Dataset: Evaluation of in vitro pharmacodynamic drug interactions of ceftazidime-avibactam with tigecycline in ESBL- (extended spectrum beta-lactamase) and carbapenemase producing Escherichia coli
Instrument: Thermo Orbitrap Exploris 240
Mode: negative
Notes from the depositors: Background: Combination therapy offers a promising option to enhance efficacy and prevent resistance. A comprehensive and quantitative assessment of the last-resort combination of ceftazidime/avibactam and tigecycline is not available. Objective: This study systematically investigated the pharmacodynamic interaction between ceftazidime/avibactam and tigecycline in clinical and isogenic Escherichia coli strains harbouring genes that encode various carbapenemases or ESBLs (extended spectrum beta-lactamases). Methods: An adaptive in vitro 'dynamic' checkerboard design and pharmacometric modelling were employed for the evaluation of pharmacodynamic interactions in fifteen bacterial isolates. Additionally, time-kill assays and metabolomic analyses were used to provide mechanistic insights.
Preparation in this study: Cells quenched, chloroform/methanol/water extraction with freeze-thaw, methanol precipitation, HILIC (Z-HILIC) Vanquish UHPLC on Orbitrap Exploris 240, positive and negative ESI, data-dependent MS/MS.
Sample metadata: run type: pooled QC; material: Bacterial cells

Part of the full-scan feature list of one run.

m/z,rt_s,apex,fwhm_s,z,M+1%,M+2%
341.2700,91,1.2e5,9,-,-,-
75.0088,91,1.1e5,19,-,-,-
138.0310,91,1.0e5,5,-,-,-
64.0193,91,9.8e4,6,-,-,-
142.0412,91,9.8e4,5,-,-,-
178.0623,91,9.7e4,8,-,-,-
86.0248,91,9.0e4,11,-,-,-
310.1566,91,8.6e4,6,-,-,-
281.1760,91,7.7e4,3,-,-,-
99.0201,92,8.0e5,7,-,-,-
215.1653,92,3.3e5,8,-,-,-
197.1185,92,1.1e5,8,-,-,-
387.1485,92,8.2e4,3,-,-,-
71.0139,92,8.0e4,6,-,-,-
243.1967,93,4.9e5,5,1,18,-
270.2076,93,3.1e5,4,-,-,-
168.1032,93,2.2e5,4,-,-,-
345.1018,93,1.3e5,4,-,-,-
193.0233,93,1.1e5,2,-,-,-
61.9951,93,8.2e4,9,-,-,-
185.1185,93,8.8e5,4,1,12,-
69.0095,93,7.6e5,4,-,-,-
100.9994,93,6.9e5,6,-,-,-
108.0204,93,6.4e5,8,-,-,-
309.1532,93,4.3e5,8,-,-,-
117.0207,93,2.8e5,8,-,-,-
93.0095,93,2.7e5,5,-,-,-
84.0285,93,2.0e5,9,-,-,-
89.0146,93,1.5e5,7,-,-,-
94.0047,93,1.5e5,4,-,-,-
188.0579,93,1.5e5,9,-,-,-
170.0474,93,1.5e5,9,-,-,-
64.0067,93,1.3e5,7,-,-,-
269.0855,93,1.3e5,3,-,-,-
159.0314,93,1.2e5,2,-,-,-
228.0892,93,1.2e5,12,-,-,-
113.0244,93,8.6e4,19,-,-,-
329.2336,93,8.3e4,2,-,-,-
176.0580,93,7.9e4,2,-,-,-
295.1375,94,4.4e5,6,-,-,-
325.1481,94,2.6e5,4,-,-,-
241.1811,94,2.1e5,4,-,-,-
235.0977,94,1.9e5,3,-,-,-
141.0923,94,1.5e5,8,-,-,-
61.9892,94,1.3e5,3,-,-,-
158.0474,94,2.3e5,7,-,-,-
715.0033,94,2.0e5,19,-,-,-
313.2387,94,1.9e5,4,-,-,-
285.2072,94,1.8e5,4,-,-,-
81.0459,94,1.6e5,9,-,-,-
257.2124,94,1.3e5,7,-,-,-
85.0044,94,1.1e5,7,-,-,-
133.0521,95,2.0e6,3,-,-,-
91.0302,95,1.8e6,3,-,-,-
131.0364,95,1.5e6,3,-,-,-
118.0412,95,1.3e6,3,-,-,-
132.0568,95,1.2e6,4,-,-,-
130.0412,95,1.2e6,4,-,-,-
172.0630,95,1.1e6,3,-,-,-
147.0678,95,1.1e6,4,-,-,-
239.1291,95,1.0e6,4,-,-,-
213.0896,95,9.6e5,3,-,-,-
82.0411,95,7.4e5,4,-,-,-
104.0255,95,5.2e5,9,-,-,-
184.0630,95,4.7e5,7,-,-,-
136.0518,95,4.0e5,6,-,-,-
79.9434,95,3.6e5,3,-,-,-
96.0568,95,3.4e5,6,-,-,-
175.0627,95,3.4e5,11,-,-,-
196.0630,95,3.4e5,7,-,-,-
237.0895,95,3.3e5,9,-,-,-
195.1392,95,3.3e5,3,-,-,-
295.1551,95,3.0e5,4,-,-,-
146.0725,95,3.0e5,5,-,-,-
95.0251,95,3.0e5,11,-,-,-
160.0630,95,2.7e5,2,-,-,-
229.1810,95,2.6e5,6,-,-,-
119.0364,95,2.5e5,6,-,-,-
238.0848,95,1.6e5,9,-,-,-
305.1793,95,1.6e5,4,-,-,-
801.5650,95,1.4e5,3,-,-,-
705.4705,96,1.2e6,3,-,-,-
731.4864,96,1.2e6,3,1,41,-
341.1796,96,9.8e5,3,-,-,-
787.5487,96,8.3e5,3,1,46,-
707.4867,96,8.1e5,3,-,-,-
82.8345,96,6.8e5,2,-,-,-
249.1530,96,5.4e5,3,-,-,-
771.5176,96,5.4e5,3,1,46,-
355.1953,96,5.4e5,3,-,-,-
277.1445,96,4.3e5,4,-,-,-
743.4866,96,3.2e5,3,-,-,-
239.9701,96,2.4e5,4,-,-,-
127.0766,96,1.6e5,6,-,-,-
269.1395,96,2.2e6,3,1,16,-
112.9857,96,2.2e6,2,-,-,-
255.1239,96,2.1e6,3,-,-,-
130.9313,96,2.1e6,3,-,-,-
125.9004,96,1.7e6,3,-,-,-
200.9996,96,1.4e6,3,-,-,-
327.1639,96,1.2e6,2,-,-,-
313.0358,96,9.9e5,2,-,-,-
101.0245,96,9.4e5,3,-,-,-
125.8992,96,9.4e5,3,-,-,-
665.4397,96,7.7e5,3,-,-,-
273.1346,96,6.5e5,3,-,-,-
700.4872,96,6.5e5,23,-,-,-
87.0452,96,6.0e5,13,-,-,-
208.9582,96,5.4e5,2,-,-,-
321.1379,96,5.0e5,3,-,-,-
127.8974,96,4.8e5,3,-,-,-
211.1342,96,4.2e5,4,-,-,-
285.1343,96,4.1e5,3,-,-,-
199.9528,96,2.9e5,3,-,-,-
183.1392,96,2.5e5,3,-,-,-
213.1498,96,2.5e5,6,-,-,-
205.1599,96,2.4e5,24,-,-,-
256.1918,96,1.8e5,4,-,-,-
283.1552,96,1.7e5,3,-,-,-
259.1551,96,1.7e5,3,-,-,-
87.0088,96,1.4e5,18,-,-,-
207.0122,97,2.3e6,2,-,-,-
205.8673,97,2.2e6,2,-,-,-
187.1341,97,2.0e6,2,-,-,-
149.9449,97,1.9e6,3,-,-,-
200.0930,97,1.8e6,3,-,-,-
157.0872,97,1.7e6,3,-,-,-
159.1028,97,1.4e6,3,-,-,-
728.5231,97,1.4e6,3,1,49,-
227.1290,97,1.3e6,3,-,-,-
85.0296,97,1.3e6,3,-,-,-
336.7760,97,1.3e6,3,-,-,-
163.0766,97,1.2e6,3,-,-,-
303.7655,97,1.2e6,3,-,-,-
228.1606,97,1.2e6,2,-,-,-
183.1028,97,1.1e6,3,-,-,-
103.9568,97,1.1e6,3,-,-,-
634.4452,97,1.0e6,3,1,36,-
420.7448,97,1.0e6,2,2,51,-
327.8104,97,9.6e5,3,-,-,-
676.4921,97,9.4e5,3,-,-,-
730.5394,97,9.1e5,3,1,35,-
459.2059,97,9.1e5,2,-,-,-
216.8303,97,9.0e5,3,-,-,-
169.0871,97,8.9e5,3,-,-,-
266.0744,97,8.8e5,3,-,-,-
334.7780,97,8.4e5,3,-,-,-
169.0984,97,8.4e5,3,-,-,-
421.7528,97,8.1e5,2,-,-,-
301.7675,97,8.1e5,3,-,-,-
305.7634,97,7.6e5,3,-,-,-
259.1089,97,7.5e5,2,-,-,-
674.4752,97,7.3e5,3,1,47,-
201.1498,97,6.8e5,4,-,-,-
155.0715,97,6.7e5,2,-,-,-
338.7738,97,6.4e5,3,-,-,-
292.8723,97,6.2e5,2,-,-,-
199.0977,97,6.1e5,3,-,-,-
325.8120,97,6.1e5,3,-,-,-
197.0818,97,6.1e5,3,-,-,-
257.1396,97,6.0e5,3,-,-,-
229.1446,97,5.9e5,3,-,-,-
213.1134,97,5.6e5,4,-,-,-
201.1134,97,5.6e5,3,-,-,-
199.0072,97,5.6e5,4,-,-,-
294.8702,97,5.5e5,3,-,-,-
187.0977,97,5.4e5,3,-,-,-
701.4927,97,5.2e5,23,-,-,-
105.9550,97,5.1e5,3,-,-,-
842.4946,97,4.8e5,2,-,-,-
241.1448,97,4.8e5,7,-,-,-
240.8757,97,4.8e5,3,-,-,-
215.1290,97,4.6e5,3,-,-,-
360.8208,97,4.5e5,3,-,-,-
211.0977,97,4.5e5,2,-,-,-
435.2522,97,4.5e5,2,-,-,-
275.1402,97,4.4e5,2,-,-,-
435.2620,97,4.4e5,2,-,-,-
325.1661,97,4.3e5,3,-,-,-
207.8654,97,4.1e5,2,-,-,-
447.7678,97,4.1e5,2,-,-,-
171.9578,97,4.0e5,3,-,-,-
156.1031,97,4.0e5,2,-,-,-
185.0824,97,3.9e5,4,-,-,-
392.6988,97,3.9e5,3,-,-,-
227.0926,97,3.9e5,2,-,-,-
143.0715,97,3.9e5,4,-,-,-
205.0871,97,3.7e5,4,-,-,-
358.8226,97,3.7e5,2,-,-,-
225.1497,97,3.6e5,3,-,-,-
243.1602,97,3.6e5,3,-,-,-
245.1395,97,3.5e5,4,-,-,-
227.9841,97,3.4e5,2,-,-,-
271.1551,97,3.0e5,4,-,-,-
189.1135,97,2.7e5,2,-,-,-
296.8679,97,2.3e5,2,-,-,-
434.2541,97,2.2e5,3,-,-,-
243.1240,97,2.1e5,4,-,-,-
203.1290,97,1.8e5,2,-,-,-
287.1500,97,1.8e5,3,-,-,-
